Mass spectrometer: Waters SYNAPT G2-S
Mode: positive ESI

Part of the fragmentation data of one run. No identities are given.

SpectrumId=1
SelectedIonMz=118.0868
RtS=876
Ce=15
n|m/z|Abund
1|118.0842|100

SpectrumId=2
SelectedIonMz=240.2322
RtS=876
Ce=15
n|m/z|Abund
1|107.0614|38
2|108.0837|28
3|138.9503|48
4|138.9556|23
5|148.9718|35
6|156.0888|23
7|156.9802|25
8|177.0079|39
9|177.0998|31
10|180.1748|22
11|181.0650|27
12|184.0953|36
13|190.9998|31
14|191.9972|22
15|206.0646|63
16|209.0662|31
17|226.0735|32
18|240.2292|100

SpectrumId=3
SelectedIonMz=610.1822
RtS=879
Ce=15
n|m/z|Abund
1|135.1082|26
2|147.0641|13
3|221.0835|25
4|222.0790|9
5|267.0001|81
6|267.0217|8
7|281.0483|19
8|281.0542|15
9|283.0447|11
10|326.9628|14
11|355.0694|100
12|356.0644|22
13|356.0729|19
14|357.0638|19
15|358.0630|10
16|400.9810|21
17|403.9834|16
18|605.4855|9

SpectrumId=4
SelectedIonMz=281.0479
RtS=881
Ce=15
n|m/z|Abund
1|100.0107|13
2|102.0334|8
3|110.0142|12
4|111.0577|11
5|124.0937|8
6|124.9575|14
7|138.9544|8
8|153.0646|9
9|163.0762|8
10|166.9306|8
11|180.9064|9
12|185.9473|9
13|190.0977|10
14|194.8886|15
15|198.9177|100
16|208.1657|10
17|216.9253|8
18|251.2086|12

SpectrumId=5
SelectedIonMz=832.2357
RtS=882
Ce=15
n|m/z|Abund
1|147.0670|9
2|207.0352|8
3|221.0850|52
4|266.9985|33
5|281.0455|25
6|281.0515|60
7|282.0586|10
8|326.9627|7
9|341.0189|30
10|355.0701|100
11|356.0688|54
12|357.0621|10
13|357.0740|17
14|400.9833|17
15|415.0388|10
16|429.0874|17
17|503.1046|8
18|832.2291|9

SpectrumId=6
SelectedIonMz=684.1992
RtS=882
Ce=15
n|m/z|Abund
1|147.0665|16
2|207.0344|38
3|221.0835|38
4|221.0891|12
5|266.9982|41
6|281.0511|54
7|324.9843|17
8|341.0171|100
9|342.0189|45
10|343.0143|15
11|355.0690|42
12|356.0688|24
13|400.9773|17
14|401.9834|7
15|429.0884|63
16|430.0872|42
17|431.0879|8
18|684.2009|15

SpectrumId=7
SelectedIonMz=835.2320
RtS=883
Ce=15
n|m/z|Abund
1|147.0671|20
2|221.0862|26
3|266.9952|47
4|268.0013|34
5|281.0477|28
6|281.0558|37
7|282.0462|24
8|282.0516|14
9|283.0480|41
10|341.0177|22
11|355.0685|100
12|357.0632|60
13|402.9834|18
14|417.0291|14
15|732.6018|14
16|774.0786|18
17|794.7522|24
18|823.4254|17

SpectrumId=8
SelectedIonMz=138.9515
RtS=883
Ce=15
n|m/z|Abund
1|121.7328|100
2|122.8749|79
3|123.0927|74

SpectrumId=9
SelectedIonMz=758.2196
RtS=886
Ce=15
n|m/z|Abund
1|147.0659|22
2|149.0442|11
3|207.0304|26
4|221.0851|25
5|267.0019|9
6|281.0499|100
7|282.0518|27
8|326.9657|14
9|341.0171|48
10|342.0146|9
11|343.0127|8
12|355.0702|12
13|415.0369|13
14|417.0355|8
15|429.0899|14
16|430.0848|8
17|503.1053|14
18|758.2189|9

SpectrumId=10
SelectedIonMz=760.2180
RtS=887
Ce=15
n|m/z|Abund
1|147.0653|33
2|148.0661|17
3|207.0324|46
4|208.0332|26
5|221.0858|49
6|281.0501|100
7|282.0519|45
8|283.0484|70
9|328.9655|17
10|341.0179|47
11|343.0150|37
12|355.0667|31
13|357.0677|17
14|416.0417|18
15|417.0364|25
16|506.1059|16
17|573.5858|17
18|657.7692|25

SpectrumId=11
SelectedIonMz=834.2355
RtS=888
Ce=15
n|m/z|Abund
1|147.0646|37
2|149.0614|16
3|207.0306|26
4|221.0849|71
5|266.9985|40
6|268.0000|46
7|281.0491|72
8|282.0456|17
9|282.0552|20
10|283.0480|17
11|341.0182|21
12|355.0704|100
13|356.0680|60
14|357.0640|32
15|357.0702|25
16|401.9859|20
17|416.0368|22
18|834.2431|28

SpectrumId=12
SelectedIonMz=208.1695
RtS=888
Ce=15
n|m/z|Abund
1|119.0838|20
2|122.9559|37
3|128.0662|10
4|140.9650|14
5|151.8398|15
6|156.8789|12
7|162.0936|23
8|165.1143|10
9|176.0729|13
10|177.9149|14
11|178.1205|57
12|178.1271|13
13|179.1290|15
14|191.0397|11
15|192.1396|90
16|193.1450|67
17|194.1447|17
18|208.1693|100

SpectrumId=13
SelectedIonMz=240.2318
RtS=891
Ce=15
n|m/z|Abund
1|121.0919|62
2|122.9568|100
3|123.0481|87
4|138.9535|96
5|156.1050|44
6|162.9896|60
7|164.9767|44
8|165.1532|93
9|177.0006|67
10|179.1390|36
11|181.1728|58
12|183.9203|42
13|187.0904|36
14|197.1600|47
15|201.1159|53
16|210.1064|51
17|222.0920|60
18|240.2358|38

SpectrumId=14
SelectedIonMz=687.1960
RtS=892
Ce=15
n|m/z|Abund
1|147.0661|36
2|207.0346|67
3|221.0853|48
4|223.0811|32
5|326.9830|40
6|327.9793|43
7|341.0134|29
8|341.0202|75
9|342.0184|46
10|342.0255|37
11|343.0098|98
12|343.0190|78
13|357.0699|60
14|358.0658|34
15|431.0843|100
16|432.0943|33
17|513.8183|31
18|687.2020|48

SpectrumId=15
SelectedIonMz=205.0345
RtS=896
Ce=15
n|m/z|Abund
1|106.0731|6
2|123.0704|6
3|123.9598|17
4|135.0804|6
5|150.0636|9
6|162.0926|14
7|163.0971|6
8|163.1245|10
9|165.1170|7
10|176.1064|18
11|176.1135|9
12|177.1169|22
13|178.1148|17
14|178.1249|42
15|187.0889|7
16|191.1532|9
17|192.1402|100
18|193.1470|58

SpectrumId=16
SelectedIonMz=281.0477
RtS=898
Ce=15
n|m/z|Abund
1|117.0799|15
2|123.9094|13
3|132.1047|11
4|137.0942|15
5|142.1636|12
6|143.0129|18
7|178.8860|12
8|189.9991|13
9|191.0029|11
10|198.9192|100
11|200.2069|11
12|208.1188|12
13|216.9238|21
14|230.2846|12
15|239.1007|12
16|249.9898|13
17|258.9946|13
18|279.1124|12

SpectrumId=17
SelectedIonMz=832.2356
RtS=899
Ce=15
n|m/z|Abund
1|147.0665|10
2|207.0356|10
3|221.0833|40
4|222.0833|10
5|267.0003|30
6|281.0490|44
7|281.0581|10
8|282.0486|14
9|282.0567|13
10|283.0482|11
11|341.0162|23
12|355.0687|100
13|356.0687|42
14|357.0634|8
15|357.0704|8
16|401.9846|7
17|429.0881|9
18|832.2382|18

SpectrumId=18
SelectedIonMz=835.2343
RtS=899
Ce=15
n|m/z|Abund
1|147.0667|46
2|149.0455|32
3|207.0337|34
4|221.0851|78
5|222.0913|42
6|267.0018|41
7|281.0514|99
8|282.0527|62
9|283.0482|45
10|326.9645|25
11|343.0143|29
12|355.0694|100
13|356.0724|55
14|357.0676|68
15|358.0655|32
16|417.0334|25
17|833.2969|22
18|835.2314|20

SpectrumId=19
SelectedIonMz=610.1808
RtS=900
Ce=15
n|m/z|Abund
1|147.0628|23
2|221.0780|14
3|221.0848|64
4|250.9683|15
5|266.9993|77
6|268.0022|15
7|268.9969|24
8|281.0497|100
9|283.0475|14
10|326.9656|20
11|340.0479|15
12|355.0636|48
13|355.0722|98
14|356.0707|69
15|357.0651|30
16|357.0782|17
17|400.9874|25
18|416.0380|17

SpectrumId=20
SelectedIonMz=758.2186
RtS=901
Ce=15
n|m/z|Abund
1|147.0661|21
2|207.0327|20
3|208.0330|6
4|221.0842|28
5|266.9979|13
6|281.0502|100
7|282.0500|20
8|283.0516|10
9|326.9646|13
10|341.0174|43
11|342.0169|12
12|343.0126|8
13|355.0689|19
14|415.0340|19
15|429.0877|14
16|503.1080|12
17|504.1095|8
18|758.2184|14

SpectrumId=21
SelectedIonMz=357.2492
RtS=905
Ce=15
n|m/z|Abund
1|102.1104|43
2|113.0714|40
3|165.0653|76
4|168.1840|38
5|191.1547|38
6|224.9377|44
7|229.1531|69
8|245.2239|57
9|263.1213|41
10|268.3000|74
11|270.1720|44
12|286.0319|45
13|287.2263|43
14|310.9570|42
15|324.9867|66
16|326.9627|43
17|340.1866|58
18|357.2483|100

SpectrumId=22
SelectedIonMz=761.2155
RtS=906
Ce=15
n|m/z|Abund
1|147.0657|22
2|207.0341|30
3|209.0307|15
4|221.0846|24
5|222.0867|22
6|223.0815|23
7|281.0500|100
8|282.0462|18
9|282.0530|39
10|283.0478|68
11|283.0547|23
12|341.0163|30
13|342.0200|30
14|343.0149|40
15|355.0689|15
16|357.0655|16
17|505.1022|23
18|761.2161|18

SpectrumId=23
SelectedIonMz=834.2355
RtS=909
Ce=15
n|m/z|Abund
1|147.0659|26
2|207.0307|21
3|221.0837|58
4|222.0849|20
5|266.9993|43
6|267.9983|19
7|268.9939|17
8|281.0495|93
9|282.0504|46
10|283.0475|40
11|341.0177|26
12|355.0695|100
13|356.0677|71
14|357.0663|54
15|357.0737|22
16|358.0661|16
17|400.9827|16
18|834.2331|26

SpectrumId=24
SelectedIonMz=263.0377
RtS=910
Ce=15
n|m/z|Abund
1|101.0052|38
2|102.0316|52
3|107.0587|52
4|122.0993|34
5|123.0684|51
6|130.0735|36
7|147.0935|87
8|159.0407|57
9|162.9897|38
10|172.0892|34
11|179.0857|49
12|182.9092|44
13|206.2277|43
14|207.0290|56
15|216.1397|39
16|226.0492|100
17|244.1733|41
18|249.1192|44

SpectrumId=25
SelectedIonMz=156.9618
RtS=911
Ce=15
n|m/z|Abund
1|120.0827|100
2|138.9489|72
3|144.0575|52

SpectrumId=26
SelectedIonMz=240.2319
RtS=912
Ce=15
n|m/z|Abund
1|100.9360|38
2|104.9476|38
3|122.0956|57
4|122.9598|53
5|138.9511|69
6|145.0781|100
7|155.0815|51
8|160.9583|82
9|162.9869|40
10|178.9629|73
11|190.0193|51
12|192.9821|42
13|195.1571|98
14|197.1093|47
15|203.0685|87
16|206.0970|53
17|226.0012|67
18|240.2289|95

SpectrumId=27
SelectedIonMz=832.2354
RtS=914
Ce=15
n|m/z|Abund
1|147.0650|17
2|207.0319|17
3|221.0843|47
4|222.0844|9
5|266.9982|31
6|267.9984|7
7|281.0500|68
8|282.0520|16
9|283.0487|10
10|341.0174|27
11|355.0689|100
12|356.0694|30
13|357.0656|21
14|400.9823|10
15|415.0341|10
16|429.0872|7
17|832.2264|8
18|832.2400|8

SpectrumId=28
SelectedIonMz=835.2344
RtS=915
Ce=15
n|m/z|Abund
1|147.0652|26
2|207.0319|22
3|221.0837|76
4|222.0846|33
5|223.0792|17
6|266.9992|31
7|268.9951|19
8|281.0509|100
9|282.0497|55
10|283.0482|51
11|341.0170|26
12|343.0146|26
13|355.0638|35
14|355.0715|59
15|356.0697|62
16|357.0657|86
17|358.0649|27
18|835.2325|30

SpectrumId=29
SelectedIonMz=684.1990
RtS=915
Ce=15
n|m/z|Abund
1|147.0654|21
2|207.0317|32
3|221.0843|40
4|222.0831|8
5|266.9970|29
6|281.0493|26
7|324.9838|16
8|341.0162|100
9|342.0177|31
10|343.0131|17
11|355.0667|31
12|355.0741|10
13|356.0690|20
14|400.9823|16
15|429.0874|60
16|430.0875|23
17|431.0869|20
18|684.1949|12

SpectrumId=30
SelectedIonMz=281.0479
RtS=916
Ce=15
n|m/z|Abund
1|172.2182|31
2|178.9657|51
3|180.9064|42
4|182.9061|27
5|192.9805|22
6|195.1113|22
7|198.9157|100
8|202.0445|27
9|222.9359|26
10|248.9848|30
11|248.9904|50
12|249.9903|40
13|250.9614|37
14|250.9681|34
15|265.0208|40
16|266.9944|71
17|267.0078|26
18|268.9751|25

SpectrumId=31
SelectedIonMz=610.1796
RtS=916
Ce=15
n|m/z|Abund
1|147.0670|25
2|207.0326|8
3|221.0838|45
4|222.0875|13
5|247.8918|20
6|250.9718|8
7|265.0176|6
8|266.9994|75
9|268.0006|8
10|281.0507|62
11|282.0535|18
12|326.9639|15
13|355.0685|100
14|356.0664|33
15|357.0708|9
16|400.9839|16
17|401.9807|11
18|416.0370|7

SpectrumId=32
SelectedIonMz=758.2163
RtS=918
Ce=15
n|m/z|Abund
1|147.0661|20
2|149.0439|6
3|207.0317|18
4|221.0838|34
5|266.9981|13
6|281.0501|100
7|282.0511|25
8|283.0494|13
9|326.9647|15
10|341.0164|44
11|342.0162|12
12|343.0142|7
13|355.0677|16
14|415.0350|18
15|416.0350|6
16|429.0862|16
17|503.1006|7
18|758.2164|10

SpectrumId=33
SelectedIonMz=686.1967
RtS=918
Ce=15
n|m/z|Abund
1|147.0668|37
2|207.0316|37
3|221.0849|61
4|223.0813|27
5|266.9938|29
6|281.0506|53
7|282.0498|27
8|341.0151|77
9|342.0121|33
10|342.0188|84
11|343.0148|100
12|344.0166|24
13|355.0657|32
14|357.0686|26
15|429.0887|29
16|430.0867|47
17|431.0842|66
18|686.1905|27

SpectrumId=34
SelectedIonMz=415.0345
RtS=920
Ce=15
n|m/z|Abund
1|104.1087|4
2|111.0437|3
3|252.1186|5
4|287.8973|3
5|297.0222|3
6|326.9589|28
7|326.9658|100
8|327.9594|8
9|327.9712|11
10|328.9616|21
11|329.9691|4
12|344.9780|7
13|353.1841|3
14|384.9456|10
15|384.9547|3
16|385.9589|3
17|400.9796|4
18|415.0304|9

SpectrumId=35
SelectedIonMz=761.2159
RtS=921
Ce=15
n|m/z|Abund
1|147.0684|25
2|207.0325|24
3|209.0289|16
4|221.0853|25
5|222.0844|12
6|281.0497|100
7|282.0496|50
8|283.0464|62
9|284.0475|19
10|328.9637|18
11|341.0169|37
12|342.0168|19
13|343.0146|27
14|355.0732|12
15|357.0663|12
16|417.0327|18
17|505.0989|12
18|761.2059|12

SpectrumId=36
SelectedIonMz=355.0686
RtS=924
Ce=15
n|m/z|Abund
1|178.9620|15
2|179.1175|26
3|198.1315|16
4|209.0344|15
5|229.1521|27
6|229.1590|21
7|250.9659|71
8|250.9743|15
9|263.0028|15
10|266.9988|100
11|267.9973|15
12|268.9805|36
13|268.9981|21
14|272.8795|22
15|324.9854|46
16|325.9843|23
17|326.9594|42
18|326.9705|29

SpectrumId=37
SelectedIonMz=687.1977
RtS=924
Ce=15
n|m/z|Abund
1|207.0301|21
2|209.0248|19
3|221.0862|35
4|267.0001|17
5|268.9957|26
6|281.0497|36
7|282.0523|18
8|341.0165|60
9|342.0188|54
10|343.0161|100
11|344.0174|18
12|355.0700|21
13|356.0696|24
14|357.0671|19
15|402.9820|19
16|429.0897|24
17|430.0825|20
18|431.0875|39

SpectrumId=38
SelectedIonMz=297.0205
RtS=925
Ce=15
n|m/z|Abund
1|140.0699|11
2|214.9848|11
3|221.0275|14
4|222.9398|11
5|234.9728|12
6|248.9844|43
7|248.9910|51
8|249.9863|23
9|250.9680|12
10|252.1973|14
11|258.8821|11
12|265.0188|100
13|266.9973|27
14|267.0233|23
15|280.8388|12
16|281.0499|67
17|283.0524|16
18|292.3420|16

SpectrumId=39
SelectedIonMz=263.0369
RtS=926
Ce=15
n|m/z|Abund
1|120.9801|55
2|134.0484|100
3|147.0136|63
4|147.1021|57
5|159.0985|58
6|168.1873|82
7|178.9658|88
8|194.8030|88
9|199.9501|77
10|205.1006|53
11|205.1432|68
12|219.1869|60
13|220.9567|52
14|222.1701|67
15|226.1124|65
16|227.7502|68
17|228.0560|62
18|235.8990|83

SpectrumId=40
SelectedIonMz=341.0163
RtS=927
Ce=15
n|m/z|Abund
1|215.0287|4
2|240.2311|24
3|240.8210|7
4|264.9831|5
5|283.0467|5
6|285.2014|5
7|296.1760|23
8|296.9139|15
9|299.1088|6
10|302.8913|5
11|306.8430|4
12|324.9831|10
13|325.9807|5
14|325.9862|6
15|326.9659|100
16|327.9638|11
17|328.9590|5
18|338.9463|4

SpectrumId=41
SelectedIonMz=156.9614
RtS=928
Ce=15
n|m/z|Abund
1|111.0553|39
2|128.7393|100
3|138.0222|46
4|144.0730|100
5|146.2869|52

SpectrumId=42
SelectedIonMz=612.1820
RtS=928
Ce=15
n|m/z|Abund
1|147.0678|70
2|187.1173|100
3|221.0856|66
4|250.9693|27
5|260.7490|27
6|266.9975|78
7|268.9948|48
8|281.0528|30
9|282.0510|44
10|326.9626|33
11|355.0667|52
12|355.0739|39
13|356.0648|49
14|356.0735|64
15|357.0733|45
16|358.0672|52
17|402.9856|27
18|417.0335|36

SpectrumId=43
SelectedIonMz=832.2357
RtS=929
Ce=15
n|m/z|Abund
1|147.0660|21
2|207.0312|19
3|221.0838|41
4|222.0854|9
5|266.9981|25
6|267.9983|10
7|281.0497|73
8|282.0494|16
9|283.0474|8
10|326.9653|13
11|341.0165|24
12|355.0695|100
13|356.0685|30
14|357.0679|19
15|400.9839|9
16|415.0354|14
17|429.0876|9
18|832.2344|16

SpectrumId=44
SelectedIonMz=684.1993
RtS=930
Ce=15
n|m/z|Abund
1|147.0665|19
2|149.0445|10
3|207.0318|40
4|221.0846|47
5|222.0860|11
6|266.9990|30
7|268.0027|9
8|281.0503|21
9|341.0168|100
10|342.0140|23
11|342.0216|16
12|343.0133|21
13|355.0674|41
14|356.0711|17
15|429.0880|42
16|430.0874|28
17|431.0871|17
18|684.1990|14

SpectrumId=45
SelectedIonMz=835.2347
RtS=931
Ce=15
n|m/z|Abund
1|147.0650|42
2|207.0325|25
3|221.0845|61
4|222.0850|32
5|223.0810|25
6|281.0494|91
7|282.0522|36
8|283.0451|16
9|283.0509|33
10|341.0173|33
11|342.0179|23
12|343.0110|30
13|355.0682|95
14|356.0688|72
15|357.0649|100
16|358.0683|34
17|402.9799|27
18|835.2368|46

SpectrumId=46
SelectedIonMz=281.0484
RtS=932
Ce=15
n|m/z|Abund
1|137.0410|18
2|178.9658|29
3|183.1716|13
4|198.9178|52
5|202.0498|14
6|207.0313|23
7|222.9355|19
8|248.9873|68
9|249.9862|18
10|250.9670|100
11|251.0007|14
12|265.0201|41
13|266.0181|24
14|266.9967|23
15|267.0060|26
16|268.9758|14
17|268.9828|27
18|281.0474|35

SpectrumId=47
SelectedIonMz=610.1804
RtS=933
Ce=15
n|m/z|Abund
1|147.0677|13
2|149.0453|13
3|221.0836|37
4|222.0830|10
5|265.0188|10
6|266.9973|60
7|267.9990|15
8|268.9950|7
9|281.0500|48
10|283.0475|11
11|285.0075|7
12|355.0696|100
13|356.0710|27
14|357.0671|19
15|400.9821|36
16|401.9824|8
17|402.9713|8
18|415.0350|13

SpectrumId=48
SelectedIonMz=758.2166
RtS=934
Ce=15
n|m/z|Abund
1|147.0655|22
2|149.0452|8
3|207.0327|14
4|221.0839|33
5|266.9964|8
6|281.0499|100
7|282.0507|28
8|283.0485|11
9|326.9642|18
10|327.9655|7
11|341.0170|45
12|342.0166|15
13|355.0689|20
14|415.0357|13
15|429.0873|14
16|503.1046|12
17|504.1032|7
18|758.2181|14

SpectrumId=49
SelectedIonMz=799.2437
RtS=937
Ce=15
n|m/z|Abund
1|154.1236|72
2|221.0805|53
3|223.0473|64
4|246.9584|93
5|276.9218|100
6|277.2028|67
7|341.0168|51
8|356.0724|59
9|366.0308|89
10|424.1974|57
11|469.1558|77
12|513.9849|66
13|523.4659|73
14|557.4586|54
15|571.4764|52
16|716.1890|85
17|765.1636|57
18|796.3948|54

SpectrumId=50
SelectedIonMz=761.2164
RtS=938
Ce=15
n|m/z|Abund
1|121.9574|17
2|147.0656|19
3|209.0296|18
4|221.0845|30
5|281.0509|100
6|282.0496|52
7|283.0479|69
8|284.0489|19
9|326.9636|14
10|328.9657|16
11|341.0170|45
12|342.0138|22
13|343.0123|25
14|355.0673|18
15|357.0655|17
16|400.2276|18
17|504.1053|15
18|505.1067|14

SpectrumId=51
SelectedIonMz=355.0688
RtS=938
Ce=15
n|m/z|Abund
1|178.9644|8
2|231.8673|16
3|250.9667|51
4|251.9651|19
5|252.9673|10
6|266.9997|100
7|268.0006|20
8|294.9392|7
9|296.9172|14
10|297.1826|12
11|324.9829|32
12|324.9886|13
13|325.9850|13
14|326.9647|33
15|336.9698|13
16|341.0092|13
17|341.0189|10
18|341.1884|8

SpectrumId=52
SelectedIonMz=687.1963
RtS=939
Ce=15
n|m/z|Abund
1|148.0644|16
2|207.0332|40
3|222.0850|14
4|223.0868|16
5|229.7782|24
6|267.0004|16
7|341.0143|21
8|341.0237|16
9|342.0155|45
10|343.0135|100
11|344.0126|26
12|355.0667|16
13|356.0685|18
14|357.0674|28
15|429.0855|16
16|430.0858|27
17|431.0826|25
18|432.0856|38

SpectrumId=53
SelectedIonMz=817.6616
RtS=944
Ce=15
n|m/z|Abund
1|237.2247|27
2|265.2481|15
3|311.2605|20
4|414.3499|13
5|493.5347|19
6|521.4631|35
7|523.4656|21
8|524.1527|18
9|547.4593|17
10|547.4691|62
11|547.4830|25
12|548.4708|22
13|549.4792|100
14|549.4956|28
15|575.4951|13
16|575.5082|13
17|703.5701|22
18|817.6577|82

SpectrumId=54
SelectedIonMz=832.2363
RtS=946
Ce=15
n|m/z|Abund
1|147.0658|16
2|207.0327|18
3|221.0838|43
4|266.9973|24
5|268.0001|7
6|281.0507|64
7|282.0507|18
8|283.0482|6
9|326.9661|15
10|341.0180|25
11|355.0688|100
12|356.0685|37
13|357.0677|16
14|394.0381|7
15|415.0340|14
16|429.0868|11
17|800.0309|7
18|832.2361|10

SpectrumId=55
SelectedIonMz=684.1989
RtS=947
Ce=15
n|m/z|Abund
1|147.0666|15
2|207.0321|28
3|221.0844|38
4|222.0861|10
5|266.9977|30
6|281.0511|27
7|324.9857|17
8|341.0171|100
9|342.0170|33
10|343.0105|11
11|343.0188|12
12|355.0694|35
13|356.0718|9
14|400.9817|12
15|429.0867|38
16|430.0887|17
17|431.0818|9
18|684.1962|14

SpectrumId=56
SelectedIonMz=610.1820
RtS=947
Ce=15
n|m/z|Abund
1|147.0668|28
2|148.0662|11
3|149.0453|9
4|207.0326|13
5|221.0846|65
6|265.0185|10
7|266.9985|74
8|268.0013|21
9|268.9952|10
10|281.0504|63
11|282.0491|11
12|326.9657|12
13|355.0691|100
14|356.0711|35
15|357.0660|15
16|400.9803|19
17|400.9878|15
18|402.9882|11

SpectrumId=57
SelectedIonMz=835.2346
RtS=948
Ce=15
n|m/z|Abund
1|147.0659|26
2|148.0662|27
3|221.0844|79
4|267.0001|31
5|281.0517|77
6|282.0523|59
7|283.0443|40
8|341.0158|46
9|343.0179|29
10|355.0637|30
11|355.0708|73
12|356.0679|79
13|357.0674|100
14|358.0666|27
15|417.0326|22
16|563.4942|31
17|563.5091|39
18|564.5107|25

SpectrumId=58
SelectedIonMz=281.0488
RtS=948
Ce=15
n|m/z|Abund
1|149.0368|14
2|174.0533|13
3|178.9656|44
4|198.9176|17
5|203.0048|15
6|222.9419|28
7|248.9858|29
8|248.9919|30
9|250.9619|33
10|250.9695|100
11|252.9396|13
12|252.9446|16
13|252.9630|15
14|265.0195|40
15|266.9971|49
16|267.0042|47
17|268.9810|13
18|281.0514|42

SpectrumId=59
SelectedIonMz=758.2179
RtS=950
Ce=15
n|m/z|Abund
1|147.0663|26
2|149.0445|8
3|207.0329|17
4|221.0849|26
5|266.9981|12
6|281.0506|100
7|282.0511|22
8|283.0498|13
9|324.9852|7
10|326.9654|15
11|327.9658|8
12|341.0169|40
13|342.0202|6
14|355.0686|15
15|415.0354|13
16|429.0865|17
17|503.1056|12
18|758.2112|6

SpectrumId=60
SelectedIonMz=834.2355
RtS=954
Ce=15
n|m/z|Abund
1|147.0655|24
2|221.0840|57
3|223.0818|19
4|266.9998|50
5|268.9947|16
6|281.0506|89
7|282.0509|42
8|283.0493|27
9|341.0166|38
10|355.0680|100
11|356.0711|73
12|357.0676|64
13|358.0681|19
14|400.9842|17
15|563.4976|17
16|577.5131|16
17|798.8616|21
18|834.2383|25
